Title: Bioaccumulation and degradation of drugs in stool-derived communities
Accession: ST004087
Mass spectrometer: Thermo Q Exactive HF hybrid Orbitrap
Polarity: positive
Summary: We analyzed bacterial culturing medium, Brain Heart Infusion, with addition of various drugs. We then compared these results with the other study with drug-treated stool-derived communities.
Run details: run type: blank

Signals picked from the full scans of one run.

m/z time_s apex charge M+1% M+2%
206.7217 3 2.9e3 - - -
206.7217 8 3.2e3 - - -
104.9201 14 3.4e3 - - -
206.7213 18 3.2e3 - - -
195.1228 20 3.8e5 - - -
447.3476 20 3.7e5 - - -
224.9877 20 3.0e5 - - -
708.5120 20 2.8e5 - - -
371.3160 20 2.5e5 - - -
131.9743 20 2.5e5 - - -
128.1071 20 2.4e5 - - -
251.0467 20 2.3e5 - - -
195.0877 20 2.2e5 - - -
238.0044 20 1.9e5 - - -
83.0608 20 1.5e5 - - -
115.1232 20 1.3e5 - - -
331.0020 20 4.6e5 - - -
135.1017 20 4.6e5 - - -
537.5359 20 4.3e5 - - -
251.1854 20 3.9e5 - - -
354.9320 20 3.8e5 - - -
341.9236 20 3.6e5 - - -
202.1226 20 2.8e5 - - -
119.0687 20 2.5e5 - - -
192.1383 20 2.5e5 - - -
181.9884 20 2.4e5 - - -
140.9960 20 2.2e5 - - -
199.9754 20 2.1e5 - - -
141.9833 20 1.6e5 - - -
242.2846 20 1.5e5 - - -
72.0449 20 1.5e5 - - -
224.2008 20 1.4e5 - - -
195.9937 20 1.4e5 - - -
330.0087 20 1.3e5 - - -
96.0447 20 1.3e5 - - -
170.1175 20 1.2e5 - - -
198.1768 20 1.2e5 - - -
200.9958 21 4.6e5 - - -
201.9910 21 4.5e5 - - -
139.9879 21 4.4e5 - - -
